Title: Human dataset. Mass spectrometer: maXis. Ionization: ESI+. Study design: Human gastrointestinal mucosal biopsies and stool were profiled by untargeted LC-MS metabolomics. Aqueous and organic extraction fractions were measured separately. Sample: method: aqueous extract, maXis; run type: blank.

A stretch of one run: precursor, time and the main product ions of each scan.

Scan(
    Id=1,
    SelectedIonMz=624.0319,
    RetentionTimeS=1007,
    peaks=[(393.9698, 3), (413.9750, 2), (415.9712, 2), (455.9854, 3), (475.9926, 3), (477.9875, 5), (540.0040, 12), (541.0059, 2), (558.0146, 4), (622.0286, 100), (624.0330, 3)]
)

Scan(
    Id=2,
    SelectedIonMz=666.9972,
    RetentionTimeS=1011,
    peaks=[(540.0068, 13), (622.0269, 100), (623.0290, 16), (624.0324, 3)]
)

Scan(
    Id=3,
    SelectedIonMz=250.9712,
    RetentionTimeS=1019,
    peaks=[(98.9600, 10), (112.8992, 7), (113.9621, 8), (114.9642, 8), (115.9586, 100), (116.9595, 16), (117.9583, 10), (117.9948, 9), (130.9101, 8), (133.9702, 27), (135.8364, 8), (136.9042, 11), (140.9999, 8), (145.0220, 8), (151.9147, 8), (158.9700, 10), (162.9369, 9), (167.0296, 12), (169.9141, 8), (178.9072, 9), (180.9149, 9), (185.9263, 7), (186.9400, 8), (203.9386, 9), (207.1148, 8), (207.8994, 10), (208.9451, 9), (232.8631, 8)]
)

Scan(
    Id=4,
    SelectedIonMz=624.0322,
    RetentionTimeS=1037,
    peaks=[(331.9517, 2), (393.9699, 3), (415.9698, 2), (455.9847, 3), (475.9915, 3), (477.9877, 5), (540.0042, 12), (558.0142, 4), (622.0287, 100), (624.0316, 2)]
)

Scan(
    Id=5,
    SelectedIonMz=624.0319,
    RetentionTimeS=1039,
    peaks=[(331.9528, 2), (393.9688, 4), (413.9767, 2), (415.9709, 2), (455.9846, 3), (475.9936, 4), (477.9873, 6), (540.0042, 13), (558.0153, 4), (622.0284, 100), (624.0314, 3)]
)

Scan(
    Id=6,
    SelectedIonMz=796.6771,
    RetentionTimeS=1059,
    peaks=[(102.0532, 31), (120.0803, 95), (127.0476, 27), (129.1016, 97), (136.0740, 100), (137.0765, 27), (155.0785, 29), (159.0912, 31), (172.0708, 26), (173.1260, 25), (179.0484, 28), (197.1342, 24), (200.1385, 22), (201.1211, 25), (205.0947, 26), (211.1484, 22), (213.0870, 36), (217.0854, 52), (239.1426, 26), (242.1867, 22), (277.1208, 29), (288.1132, 26), (330.1466, 26), (443.2706, 31), (456.2265, 23), (469.7789, 29), (622.0353, 23), (724.3851, 21)]
)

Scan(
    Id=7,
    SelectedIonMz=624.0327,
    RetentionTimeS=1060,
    peaks=[(393.9684, 4), (413.9763, 3), (415.9694, 2), (455.9854, 3), (475.9932, 4), (477.9879, 5), (540.0059, 13), (558.0151, 3), (622.0289, 100), (624.0302, 3)]
)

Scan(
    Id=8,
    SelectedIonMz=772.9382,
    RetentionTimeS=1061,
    peaks=[(102.0517, 29), (110.0708, 55), (120.0804, 61), (129.1014, 100), (130.0630, 28), (136.0771, 58), (137.0800, 20), (155.0790, 20), (159.0921, 46), (169.0944, 21), (187.1064, 24), (197.1277, 32), (198.1682, 22), (201.1211, 21), (221.0915, 21), (223.1523, 23), (226.1149, 36), (240.1324, 23), (249.1218, 35), (254.1307, 20), (260.1358, 21), (265.1160, 21), (293.1128, 21), (360.1558, 20), (524.2335, 24), (553.2792, 24), (726.7365, 22), (771.4234, 21)]
)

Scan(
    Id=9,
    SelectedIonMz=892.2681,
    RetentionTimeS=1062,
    peaks=[(110.0702, 14), (120.0805, 100), (121.0837, 15), (129.1019, 78), (130.0641, 16), (136.0751, 23), (187.0717, 20), (199.0682, 16), (199.1102, 18), (201.1218, 23), (211.1432, 17), (215.1424, 16), (216.0990, 16), (224.1010, 13), (227.1036, 16), (231.0607, 13), (233.0935, 14), (235.1070, 14), (249.1203, 15), (272.1254, 13), (286.1423, 14), (315.1389, 13), (330.1679, 16), (400.1756, 14), (451.2253, 13), (477.2537, 13), (593.6828, 14), (682.8618, 13)]
)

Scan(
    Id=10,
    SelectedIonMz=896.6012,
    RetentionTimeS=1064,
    peaks=[(110.0701, 41), (120.0795, 71), (129.1011, 100), (130.0653, 34), (136.0746, 42), (139.0862, 26), (157.0977, 24), (159.0899, 42), (173.1276, 29), (181.0970, 24), (183.1448, 27), (200.1370, 24), (201.1214, 23), (203.0965, 23), (207.1151, 35), (209.1354, 25), (212.0988, 33), (214.1205, 29), (226.1223, 23), (244.1305, 24), (245.0739, 22), (258.1072, 22), (376.1728, 23), (383.1956, 24), (413.2174, 23), (628.6514, 24), (687.2980, 27), (815.4567, 23)]
)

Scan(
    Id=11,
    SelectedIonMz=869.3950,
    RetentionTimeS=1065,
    peaks=[(120.0806, 82), (129.1009, 63), (130.0635, 23), (136.0754, 100), (155.0782, 29), (159.0903, 58), (161.0926, 18), (170.0583, 28), (171.0781, 23), (173.1258, 26), (181.0592, 22), (183.0760, 23), (185.1291, 29), (185.1655, 22), (189.1033, 19), (191.0859, 21), (195.0743, 23), (198.1219, 25), (211.1402, 23), (213.1587, 25), (233.1681, 19), (245.1223, 18), (256.0960, 19), (258.1371, 21), (269.1695, 21), (370.1356, 19), (528.2679, 18), (549.3113, 20)]
)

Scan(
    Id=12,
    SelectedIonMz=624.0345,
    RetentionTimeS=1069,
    peaks=[(393.9695, 3), (413.9761, 2), (455.9863, 3), (475.9922, 3), (477.9890, 5), (540.0048, 12), (558.0154, 4), (622.0287, 100), (624.0322, 3)]
)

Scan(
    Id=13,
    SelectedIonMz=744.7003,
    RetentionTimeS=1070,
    peaks=[(94.0686, 22), (102.0529, 53), (120.0800, 92), (122.0236, 22), (129.1028, 100), (130.0510, 24), (130.0661, 43), (136.0730, 51), (157.1299, 25), (159.0917, 30), (169.0926, 28), (189.0649, 25), (197.1304, 34), (199.0731, 22), (212.1024, 30), (214.1192, 29), (226.1101, 25), (241.0839, 31), (244.0885, 22), (263.1196, 22), (274.0848, 22), (276.1752, 33), (286.1297, 25), (329.1562, 29), (358.1631, 22), (371.2204, 29), (589.3151, 23), (677.3978, 28)]
)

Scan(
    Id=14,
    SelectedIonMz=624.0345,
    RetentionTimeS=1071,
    peaks=[(331.9535, 3), (393.9697, 4), (413.9742, 2), (455.9861, 4), (475.9934, 3), (477.9877, 5), (540.0049, 13), (541.0081, 2), (558.0153, 5), (622.0292, 100), (624.0320, 3)]
)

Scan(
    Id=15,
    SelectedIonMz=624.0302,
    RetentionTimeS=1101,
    peaks=[(393.9701, 3), (415.9725, 3), (455.9879, 3), (475.9941, 3), (477.9892, 5), (540.0057, 13), (541.0103, 2), (558.0158, 5), (622.0291, 100), (624.0326, 3)]
)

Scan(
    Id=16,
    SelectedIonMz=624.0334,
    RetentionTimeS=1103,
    peaks=[(331.9536, 2), (351.9587, 2), (393.9691, 5), (413.9773, 3), (415.9716, 3), (455.9869, 4), (475.9909, 4), (477.9886, 5), (540.0055, 14), (558.0150, 5), (622.0289, 100), (624.0326, 3)]
)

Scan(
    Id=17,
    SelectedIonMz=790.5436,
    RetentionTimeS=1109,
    peaks=[(95.0822, 8), (97.0969, 8), (121.0972, 8), (135.1122, 8), (140.0696, 8), (147.0426, 7), (184.0702, 100), (195.1825, 9), (201.0692, 8), (215.1441, 8), (242.0365, 7), (267.2695, 9), (283.0315, 9), (323.2529, 7), (339.2835, 11), (353.2790, 8), (416.9778, 7), (461.7755, 8), (464.2607, 7), (517.8209, 7), (603.5298, 12), (604.5247, 19), (605.5364, 94), (606.5457, 37), (607.5475, 10), (636.1604, 8), (687.1700, 7), (788.6035, 11)]
)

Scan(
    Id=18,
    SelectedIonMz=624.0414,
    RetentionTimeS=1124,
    peaks=[(331.9560, 3), (393.9740, 3), (413.9785, 2), (455.9918, 3), (475.9981, 3), (477.9932, 5), (540.0126, 12), (541.0149, 2), (558.0236, 5), (622.0361, 100), (624.0419, 3)]
)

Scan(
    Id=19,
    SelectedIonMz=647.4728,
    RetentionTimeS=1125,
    peaks=[(140.9879, 10), (178.0177, 10), (184.0163, 10), (277.8796, 8), (287.9330, 7), (310.1603, 12), (317.2113, 8), (321.2459, 9), (328.1841, 9), (328.3102, 8), (344.2423, 9), (351.2556, 7), (367.8849, 9), (371.2439, 10), (381.3697, 8), (386.1946, 8), (389.9107, 9), (462.6989, 9), (475.3077, 7), (514.2592, 9), (551.3506, 8), (571.7368, 7), (603.3860, 9), (608.0238, 8), (641.7609, 8), (645.0333, 8), (645.4827, 8), (647.4784, 100)]
)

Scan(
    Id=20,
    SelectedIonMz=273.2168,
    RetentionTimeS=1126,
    peaks=[(64.9461, 14), (93.0677, 20), (95.0877, 14), (97.0612, 21), (107.0840, 23), (111.0772, 36), (116.1098, 14), (121.0614, 25), (122.1012, 18), (123.0794, 27), (144.0549, 15), (146.1068, 16), (149.0956, 20), (159.1181, 16), (163.1092, 19), (188.1179, 37), (189.1158, 23), (195.1108, 14), (201.1205, 21), (201.1591, 42), (207.8685, 14), (228.1497, 22), (230.1321, 20), (230.1698, 21), (255.1998, 15), (258.1910, 27), (259.1933, 21), (273.2177, 100)]
)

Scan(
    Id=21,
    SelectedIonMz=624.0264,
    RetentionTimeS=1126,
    peaks=[(393.9638, 3), (413.9683, 2), (415.9666, 2), (455.9817, 2), (475.9875, 3), (477.9812, 5), (539.9985, 15), (558.0082, 4), (622.0209, 100), (624.0242, 2)]
)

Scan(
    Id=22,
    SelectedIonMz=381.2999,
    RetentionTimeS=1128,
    peaks=[(135.1254, 52), (149.1315, 44), (151.0725, 37), (151.1043, 44), (162.9084, 50), (163.1064, 37), (184.8894, 42), (186.2254, 48), (205.2051, 42), (212.2090, 43), (212.2349, 50), (214.2551, 100), (216.2560, 47), (223.0643, 38), (229.1244, 53), (242.2777, 59), (263.0806, 44), (270.7577, 44), (281.1823, 48), (287.1131, 51), (296.2041, 37), (317.2104, 40), (321.3163, 61), (339.2840, 50), (343.2366, 37), (347.9245, 39), (372.1511, 42), (379.2753, 39)]
)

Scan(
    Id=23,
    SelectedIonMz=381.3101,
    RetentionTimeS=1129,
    peaks=[(114.0966, 32), (124.0919, 26), (129.0550, 27), (133.1143, 27), (149.0284, 21), (151.1226, 36), (162.9251, 27), (167.8460, 30), (180.1790, 25), (181.1730, 23), (186.0374, 24), (186.2299, 33), (191.1861, 22), (197.0993, 33), (211.0834, 26), (212.2460, 21), (214.2597, 84), (219.0444, 23), (224.8666, 23), (231.1790, 21), (247.2502, 21), (257.1687, 29), (266.8145, 22), (313.2160, 21), (321.1567, 24), (336.1689, 21), (338.3502, 36), (381.3114, 100)]
)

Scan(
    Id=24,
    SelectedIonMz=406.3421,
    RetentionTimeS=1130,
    peaks=[(95.0870, 10), (100.1140, 9), (101.0690, 10), (125.0037, 11), (133.1076, 11), (137.1443, 10), (138.1355, 11), (159.0362, 9), (171.0028, 11), (184.0792, 19), (209.0036, 9), (220.1345, 10), (237.1105, 10), (249.2298, 13), (264.1555, 15), (264.2760, 18), (265.2975, 12), (281.1261, 11), (293.0180, 12), (296.1466, 11), (359.2265, 10), (359.3117, 9), (360.3357, 100), (361.2813, 11), (361.3367, 32), (361.3768, 9), (362.3438, 18), (406.3448, 35)]
)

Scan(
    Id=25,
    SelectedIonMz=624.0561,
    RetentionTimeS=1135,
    peaks=[(331.9642, 2), (393.9849, 3), (415.9877, 3), (456.0020, 4), (476.0112, 4), (478.0065, 6), (540.0247, 13), (541.0270, 2), (558.0378, 5), (622.0515, 100), (624.0574, 3)]
)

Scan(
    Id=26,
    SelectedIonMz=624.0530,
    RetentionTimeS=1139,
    peaks=[(331.9652, 3), (393.9829, 4), (413.9909, 3), (415.9844, 2), (456.0023, 5), (476.0058, 3), (478.0036, 6), (540.0236, 14), (558.0328, 5), (622.0494, 100), (624.0544, 3)]
)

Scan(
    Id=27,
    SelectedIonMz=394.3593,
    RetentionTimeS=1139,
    peaks=[(95.0791, 3), (113.9428, 3), (132.9950, 3), (133.0913, 3), (134.1003, 16), (135.1026, 3), (138.9823, 3), (140.0043, 3), (143.9567, 3), (174.9965, 5), (203.1506, 3), (212.0576, 3), (213.0227, 3), (237.1438, 3), (266.9929, 3), (271.2124, 3), (275.2045, 3), (278.2501, 3), (294.1245, 3), (301.3652, 3), (314.2404, 3), (322.2662, 5), (323.2672, 6), (349.1983, 3), (351.1959, 4), (357.2492, 3), (391.1091, 3), (394.3589, 100)]
)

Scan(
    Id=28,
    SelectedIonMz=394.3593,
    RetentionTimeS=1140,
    peaks=[(106.0735, 3), (134.1019, 21), (135.1059, 4), (143.0090, 2), (148.1192, 3), (159.0010, 2), (170.8935, 3), (171.0416, 3), (172.9761, 2), (176.9940, 2), (184.8933, 2), (189.0086, 2), (191.1085, 2), (195.1451, 2), (213.0548, 2), (217.9044, 3), (225.0841, 2), (234.0349, 3), (247.1440, 2), (252.1819, 2), (284.3078, 3), (313.1751, 3), (322.2693, 3), (323.2723, 3), (324.2823, 2), (352.2326, 3), (365.1870, 2), (394.3582, 100)]
)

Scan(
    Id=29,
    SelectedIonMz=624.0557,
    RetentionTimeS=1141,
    peaks=[(393.9824, 3), (413.9892, 2), (455.9995, 3), (476.0068, 4), (478.0059, 6), (540.0236, 12), (541.0278, 4), (558.0353, 4), (622.0499, 100), (624.0555, 3)]
)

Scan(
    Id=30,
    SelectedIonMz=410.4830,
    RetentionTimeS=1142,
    peaks=[(125.0081, 14), (136.9882, 9), (139.0081, 11), (140.0742, 9), (154.0223, 10), (159.0385, 8), (163.0011, 11), (168.9991, 7), (172.1165, 10), (178.1727, 12), (184.0776, 20), (184.8976, 13), (185.8963, 7), (194.2214, 9), (197.9541, 11), (214.2528, 11), (242.2928, 9), (253.1107, 7), (264.2737, 15), (264.3038, 9), (285.7978, 8), (309.1307, 8), (323.1974, 10), (327.2267, 7), (329.1858, 8), (345.1722, 7), (395.1214, 8), (410.4851, 100)]
)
